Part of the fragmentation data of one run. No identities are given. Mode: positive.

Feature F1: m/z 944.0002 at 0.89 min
278.194 0.08 | 318.181 0.06 | 337.066 0.07 | 337.116 0.15 | 341.921 0.06 | 377.901 0.05 | 413.222 0.06 | 565.963 0.07 | 609.260 0.03 | 631.225 0.07 | 637.062 0.09 | 654.984 0.05 | 663.363 0.02 | 677.974 0.08 | 709.079 0.04 | 789.322 0.06 | 789.933 0.06 | 843.989 0.06 | 844.865 0.07 | 882.607 0.04 | 901.956 0.05 | 943.991 1.00

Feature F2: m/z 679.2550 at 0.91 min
163.079 0.03 | 210.045 0.02 | 305.106 0.01 | 337.039 0.05 | 337.105 0.59 | 337.913 0.01 | 338.073 0.05 | 338.113 0.13 | 339.113 0.03 | 340.006 0.01 | 348.019 0.01 | 355.214 0.01 | 364.840 0.01 | 365.036 0.04 | 365.136 1.00 | 365.204 0.01 | 366.030 0.02 | 366.142 0.21 | 367.145 0.01 | 368.141 0.01 | 399.173 0.01 | 413.238 0.01 | 417.216 0.01

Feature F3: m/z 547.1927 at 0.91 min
115.952 0.03 | 149.062 0.02 | 189.234 0.03 | 233.078 0.22 | 234.080 0.02 | 250.907 0.02 | 336.941 0.02 | 337.105 1.00 | 338.046 0.03 | 338.103 0.23 | 339.094 0.03 | 339.118 0.03 | 359.160 0.03 | 373.224 0.01 | 413.257 0.03 | 511.173 0.02 | 527.458 0.03

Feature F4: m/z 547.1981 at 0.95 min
149.051 0.04 | 185.137 0.02 | 233.055 0.03 | 233.079 0.12 | 234.092 0.01 | 311.186 0.01 | 336.835 0.01 | 336.956 0.02 | 337.107 1.00 | 337.230 0.01 | 338.008 0.02 | 338.109 0.22 | 339.098 0.06 | 343.210 0.01 | 347.976 0.02 | 365.092 0.01 | 365.141 0.01 | 366.750 0.01 | 516.859 0.01

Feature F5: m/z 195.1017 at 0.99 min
194.098 0.15 | 195.107 1.00

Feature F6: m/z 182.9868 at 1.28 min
101.050 0.28 | 159.940 0.25 | 159.975 1.00 | 160.932 0.24 | 163.028 0.17 | 177.975 0.31

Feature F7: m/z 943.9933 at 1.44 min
233.078 0.49 | 309.939 0.89 | 356.046 0.88 | 404.493 0.63 | 424.498 0.32 | 452.922 0.51 | 507.143 0.25 | 509.909 0.63 | 510.868 0.49 | 541.334 0.79 | 567.247 1.00 | 656.997 0.51 | 657.971 0.28 | 664.334 0.60 | 718.829 0.32 | 809.905 0.35 | 940.017 0.19 | 940.807 0.51 | 942.073 0.47

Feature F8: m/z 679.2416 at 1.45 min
149.054 0.01 | 163.056 0.02 | 164.896 0.01 | 223.754 0.02 | 336.986 0.01 | 337.103 0.50 | 338.067 0.02 | 338.111 0.07 | 339.112 0.03 | 340.728 0.01 | 364.996 0.01 | 365.020 0.02 | 365.135 1.00 | 366.140 0.28 | 367.137 0.04

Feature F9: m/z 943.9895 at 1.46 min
161.011 0.25 | 174.932 0.25 | 175.969 0.68 | 250.970 0.25 | 262.101 0.28 | 319.207 0.44 | 407.042 0.81 | 417.075 0.46 | 431.965 0.69 | 477.017 0.49 | 525.822 0.35 | 563.138 0.42 | 565.951 0.46 | 572.957 0.50 | 602.055 0.36 | 617.985 0.25 | 635.292 0.47 | 635.331 0.29 | 653.550 0.32 | 658.801 0.25 | 658.838 1.00 | 660.422 0.25 | 663.337 0.26 | 769.929 0.57 | 779.490 0.25 | 789.956 0.50 | 789.998 0.50 | 901.931 0.33 | 927.784 0.39

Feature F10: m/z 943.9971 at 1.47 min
215.947 0.01 | 237.084 0.04 | 285.885 0.02 | 314.991 0.02 | 320.854 0.02 | 337.073 0.05 | 339.116 0.04 | 343.215 0.02 | 365.138 0.04 | 505.747 0.02 | 507.499 0.05 | 540.321 0.02 | 547.183 0.02 | 559.235 0.05 | 602.964 0.04 | 611.138 0.06 | 627.233 0.02 | 635.176 0.05 | 635.413 0.05 | 657.894 0.05 | 665.197 0.02 | 670.967 0.05 | 678.007 0.08 | 782.272 0.04 | 789.938 0.04 | 922.013 0.03 | 941.495 0.05 | 943.984 1.00

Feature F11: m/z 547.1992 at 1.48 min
163.058 0.03 | 233.082 0.20 | 235.880 0.01 | 238.955 0.02 | 239.043 0.03 | 337.110 1.00 | 337.875 0.02 | 338.100 0.15 | 339.104 0.04 | 365.149 0.03 | 485.175 0.03 | 493.097 0.02 | 527.486 0.03 | 536.133 0.01

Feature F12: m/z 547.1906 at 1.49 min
163.901 0.03 | 233.078 0.28 | 234.053 0.03 | 234.083 0.03 | 279.947 0.01 | 319.057 0.03 | 321.248 0.02 | 337.014 0.02 | 337.103 1.00 | 337.829 0.02 | 337.968 0.02 | 338.056 0.03 | 338.098 0.28 | 339.108 0.05 | 340.032 0.01 | 341.884 0.03 | 347.211 0.03 | 366.153 0.03 | 373.203 0.01 | 407.042 0.05 | 499.090 0.01 | 513.036 0.04

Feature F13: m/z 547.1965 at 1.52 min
80.892 0.02 | 215.027 0.02 | 231.056 0.02 | 233.077 0.17 | 234.093 0.02 | 235.078 0.02 | 251.103 0.01 | 289.070 0.01 | 306.992 0.02 | 313.145 0.02 | 336.978 0.02 | 337.008 0.02 | 337.031 0.03 | 337.106 1.00 | 338.107 0.22 | 339.115 0.04 | 339.846 0.01 | 398.124 0.02 | 407.050 0.01 | 437.106 0.02 | 447.685 0.01 | 524.218 0.03 | 526.989 0.02

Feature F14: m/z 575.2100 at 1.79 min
233.082 0.07 | 243.092 0.03 | 245.065 0.02 | 246.088 0.04 | 261.112 0.26 | 261.318 0.02 | 262.118 0.03 | 311.060 0.04 | 333.320 0.01 | 335.368 0.02 | 337.036 0.04 | 337.108 0.27 | 337.192 0.04 | 337.998 0.04 | 338.103 0.10 | 338.810 0.02 | 359.211 0.04 | 365.055 0.06 | 365.135 1.00 | 365.264 0.02 | 366.073 0.03 | 366.131 0.29 | 393.120 0.04 | 406.365 0.02 | 441.243 0.06 | 487.146 0.03 | 565.884 0.02 | 573.209 0.03

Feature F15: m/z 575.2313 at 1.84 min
84.963 0.05 | 131.050 0.02 | 233.078 0.16 | 238.935 0.03 | 259.129 0.08 | 261.111 0.23 | 262.114 0.04 | 263.115 0.04 | 265.177 0.05 | 265.731 0.02 | 309.026 0.03 | 336.911 0.03 | 337.005 0.03 | 337.112 0.46 | 337.211 0.06 | 338.074 0.08 | 338.117 0.14 | 341.838 0.02 | 361.079 0.03 | 364.930 0.04 | 365.057 0.03 | 365.132 1.00 | 365.948 0.03 | 366.051 0.04 | 366.144 0.21 | 367.209 0.05 | 367.938 0.02 | 369.140 0.03 | 375.255 0.04 | 387.072 0.04 | 407.031 0.06 | 411.883 0.05 | 543.073 0.04 | 551.295 0.04 | 556.887 0.04 | 573.449 0.04

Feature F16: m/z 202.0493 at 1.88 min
97.067 1.00 | 157.775 0.31 | 184.104 0.64

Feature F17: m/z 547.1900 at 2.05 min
149.050 0.02 | 233.024 0.02 | 233.080 0.19 | 234.089 0.04 | 286.994 0.02 | 301.084 0.02 | 329.186 0.02 | 332.396 0.02 | 333.366 0.01 | 336.982 0.03 | 337.101 1.00 | 337.697 0.01 | 338.007 0.03 | 338.055 0.02 | 338.089 0.18 | 338.111 0.16 | 339.116 0.04 | 340.114 0.02 | 341.132 0.02 | 356.199 0.01 | 356.231 0.02 | 365.142 0.02 | 378.139 0.02 | 391.085 0.02 | 413.895 0.02 | 426.066 0.01 | 433.300 0.02 | 441.183 0.02 | 501.185 0.02 | 509.157 0.01

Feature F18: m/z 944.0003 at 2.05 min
95.986 0.20 | 221.276 0.20 | 240.959 0.43 | 248.252 0.20 | 250.887 0.72 | 283.035 0.48 | 309.004 0.32 | 330.967 0.56 | 337.097 0.58 | 350.946 0.34 | 365.137 0.41 | 433.134 0.24 | 435.023 0.54 | 436.043 0.40 | 453.903 0.31 | 490.904 0.20 | 547.999 0.67 | 565.953 1.00 | 566.965 0.58 | 592.977 0.16 | 633.138 0.27 | 635.317 0.48 | 657.911 0.43 | 664.378 0.26 | 677.832 0.53 | 677.990 0.48 | 742.495 0.30 | 773.314 0.30 | 790.013 0.44 | 879.256 0.29 | 897.020 0.56 | 902.015 0.38

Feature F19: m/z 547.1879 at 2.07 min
86.917 0.02 | 218.056 0.03 | 233.000 0.02 | 233.077 0.13 | 235.092 0.02 | 262.090 0.02 | 307.161 0.02 | 337.020 0.05 | 337.105 1.00 | 337.921 0.02 | 338.104 0.24 | 339.097 0.01 | 342.891 0.02 | 365.143 0.01 | 368.997 0.02 | 369.189 0.02 | 370.938 0.01 | 406.970 0.02 | 407.037 0.01 | 489.392 0.03 | 503.062 0.03 | 510.892 0.01 | 524.096 0.01

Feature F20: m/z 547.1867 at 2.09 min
105.032 0.02 | 233.028 0.02 | 233.082 0.20 | 234.082 0.02 | 259.070 0.02 | 320.925 0.02 | 321.167 0.02 | 336.971 0.02 | 336.993 0.02 | 337.049 0.15 | 337.104 1.00 | 338.108 0.28 | 339.073 0.01 | 339.121 0.02 | 399.053 0.02 | 508.947 0.02 | 517.140 0.01

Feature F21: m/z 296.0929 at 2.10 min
105.032 0.11 | 168.079 0.06 | 178.113 0.08 | 180.078 0.04 | 205.163 0.05 | 236.075 0.49 | 242.066 0.09 | 257.236 0.09 | 267.054 0.03 | 268.057 0.16 | 268.848 0.03 | 279.195 0.07 | 279.236 0.07 | 296.091 1.00

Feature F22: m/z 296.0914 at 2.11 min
97.104 0.40 | 161.074 0.48 | 167.101 0.66 | 180.085 0.52 | 183.100 0.65 | 203.024 0.30 | 225.050 0.44 | 228.896 0.40 | 240.073 0.40 | 241.043 0.35 | 257.256 1.00 | 268.073 0.51 | 269.070 0.37 | 269.099 0.50 | 273.070 0.38 | 277.217 0.62 | 279.224 0.36 | 289.053 0.32

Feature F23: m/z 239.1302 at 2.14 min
95.080 0.29 | 163.050 0.24 | 163.081 1.00 | 163.140 0.05 | 167.118 0.15 | 193.153 0.12

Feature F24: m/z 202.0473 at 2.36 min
118.025 0.11 | 141.053 0.05 | 183.087 0.13 | 202.051 1.00

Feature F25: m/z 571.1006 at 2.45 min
163.070 0.03 | 178.040 0.01 | 208.019 0.03 | 226.027 0.06 | 233.069 0.02 | 271.017 0.04 | 278.807 0.01 | 279.067 0.07 | 279.090 0.03 | 281.148 0.02 | 290.024 0.02 | 292.944 0.02 | 293.014 0.22 | 294.028 0.02 | 294.990 0.02 | 296.153 0.02 | 300.150 0.02 | 300.952 0.02 | 300.982 0.08 | 301.019 0.09 | 301.072 1.00 | 301.172 0.02 | 301.281 0.01 | 302.072 0.16 | 302.159 0.03 | 303.062 0.03 | 308.933 0.02 | 311.034 0.02 | 314.980 0.01 | 315.963 0.01 | 319.084 0.02 | 337.100 0.02 | 365.119 0.01 | 538.962 0.03 | 569.269 0.02 | 571.105 0.02

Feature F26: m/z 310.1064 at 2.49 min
194.047 0.56 | 238.043 0.62 | 238.059 0.51 | 238.080 0.55 | 248.935 0.21 | 282.066 0.76 | 283.090 1.00 | 286.066 0.37 | 308.026 0.52

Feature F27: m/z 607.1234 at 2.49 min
151.993 0.16 | 160.992 0.06 | 178.996 0.07 | 197.801 0.04 | 233.081 0.09 | 235.982 0.09 | 250.914 0.13 | 257.041 0.12 | 260.122 0.06 | 261.104 0.13 | 262.111 0.09 | 265.114 0.15 | 271.093 0.09 | 280.153 0.12 | 286.076 0.12 | 293.020 0.11 | 295.949 0.04 | 299.066 0.11 | 311.061 0.11 | 327.237 0.07 | 330.883 0.10 | 337.100 1.00 | 338.108 0.14 | 339.102 0.10 | 358.246 0.11 | 365.139 0.08 | 366.114 0.11 | 366.151 0.13 | 395.016 0.10 | 427.816 0.04 | 442.035 0.04 | 454.917 0.08 | 523.701 0.03 | 550.172 0.07 | 569.167 0.08

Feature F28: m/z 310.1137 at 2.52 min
85.099 0.07 | 182.044 0.05 | 191.153 0.05 | 210.093 0.13 | 211.053 0.04 | 237.126 0.05 | 238.089 0.32 | 238.806 0.04 | 239.087 0.09 | 251.214 0.05 | 259.067 0.05 | 270.052 0.08 | 278.099 0.09 | 282.045 0.16 | 282.080 0.32 | 283.038 0.06 | 283.076 0.08 | 285.047 0.06 | 286.209 0.05 | 310.110 1.00

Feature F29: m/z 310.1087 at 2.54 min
143.120 0.10 | 167.093 0.12 | 189.123 0.08 | 194.023 0.07 | 205.033 0.07 | 210.004 0.05 | 210.057 0.05 | 230.061 0.06 | 236.073 0.05 | 238.083 0.21 | 239.068 0.03 | 265.857 0.04 | 282.068 0.20 | 285.062 0.04 | 293.168 0.04 | 310.109 1.00

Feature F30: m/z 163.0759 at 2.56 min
105.028 0.17 | 134.045 0.10 | 140.968 0.09 | 156.025 0.07 | 163.079 1.00

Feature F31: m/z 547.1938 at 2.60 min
133.963 0.02 | 160.997 0.02 | 204.085 0.02 | 233.057 0.11 | 233.081 0.11 | 238.921 0.02 | 334.673 0.02 | 336.932 0.02 | 337.014 0.03 | 337.104 1.00 | 337.214 0.02 | 338.021 0.03 | 338.106 0.20 | 338.205 0.01 | 339.087 0.06 | 339.112 0.04 | 365.138 0.02 | 373.035 0.02 | 407.053 0.02 | 409.048 0.02 | 481.236 0.02 | 499.691 0.02 | 513.133 0.02 | 527.168 0.01

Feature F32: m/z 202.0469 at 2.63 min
123.045 0.19 | 202.047 1.00

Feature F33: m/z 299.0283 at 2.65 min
81.049 1.00 | 120.046 0.96 | 169.110 0.41 | 183.991 0.78 | 184.006 0.66 | 185.012 0.65 | 233.072 0.23 | 239.221 0.66 | 249.238 0.23 | 257.246 0.80 | 258.250 0.85 | 263.213 0.66 | 279.207 0.66

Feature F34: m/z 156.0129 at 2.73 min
92.046 0.13 | 95.041 0.16 | 95.081 0.05 | 108.046 0.63 | 123.913 0.08 | 137.094 0.14 | 156.015 1.00

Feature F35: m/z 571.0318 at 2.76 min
92.052 0.11 | 108.041 0.13 | 156.014 0.55 | 160.991 0.04 | 193.163 0.14 | 199.078 0.12 | 221.036 0.06 | 233.091 0.09 | 253.090 0.08 | 253.117 0.09 | 259.099 0.07 | 284.965 0.12 | 285.017 1.00 | 285.961 0.08 | 286.013 0.12 | 287.023 0.54 | 288.028 0.14 | 295.108 0.08 | 306.956 0.12 | 311.184 0.04 | 363.158 0.07 | 365.106 0.20 | 384.139 0.04 | 392.388 0.04 | 417.073 0.06 | 502.173 0.05 | 533.008 0.12 | 533.067 0.12 | 534.035 0.07 | 544.874 0.03 | 552.062 0.06 | 569.124 0.09

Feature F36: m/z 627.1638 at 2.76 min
149.066 0.13 | 235.140 0.08 | 269.093 0.16 | 281.161 0.10 | 283.158 0.10 | 284.024 0.13 | 284.055 0.06 | 284.948 0.10 | 284.987 0.10 | 285.024 1.00 | 285.999 0.11 | 286.998 0.34 | 287.015 0.44 | 307.996 0.13 | 330.982 0.12 | 337.108 0.20 | 338.098 0.25 | 339.113 0.12 | 345.344 0.07 | 365.129 0.17 | 399.106 0.15 | 400.074 0.11 | 404.289 0.05 | 435.079 0.07 | 439.071 0.11 | 464.962 0.08 | 473.324 0.10 | 515.029 0.09 | 532.046 0.10

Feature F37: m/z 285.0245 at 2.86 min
97.069 0.12 | 108.035 0.11 | 132.020 0.03 | 149.114 0.06 | 155.962 0.07 | 156.012 0.35 | 156.190 0.06 | 157.018 0.05 | 165.159 0.05 | 178.149 0.07 | 195.190 0.09 | 197.015 0.10 | 203.062 0.05 | 207.127 0.06 | 211.103 0.04 | 225.003 0.06 | 245.071 0.09 | 247.220 0.05 | 247.241 0.07 | 248.261 0.02 | 265.237 0.04 | 265.265 0.05 | 266.267 0.07 | 269.120 0.06 | 280.942 0.04 | 283.210 0.09 | 285.021 1.00

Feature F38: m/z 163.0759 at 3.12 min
105.025 0.37 | 163.075 1.00

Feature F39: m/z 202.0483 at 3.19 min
121.105 0.58 | 188.968 1.00

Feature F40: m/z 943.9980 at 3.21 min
149.058 0.08 | 255.017 0.06 | 285.014 0.03 | 337.094 0.06 | 389.039 0.06 | 433.942 0.07 | 486.846 0.03 | 492.907 0.08 | 503.156 0.03 | 555.662 0.04 | 555.917 0.06 | 627.948 0.07 | 633.303 0.05 | 723.405 0.05 | 735.239 0.07 | 762.666 0.07 | 882.955 0.06 | 902.001 0.07 | 925.401 0.05 | 943.990 1.00

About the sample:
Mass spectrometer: maXis
Run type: pooled QC
Method: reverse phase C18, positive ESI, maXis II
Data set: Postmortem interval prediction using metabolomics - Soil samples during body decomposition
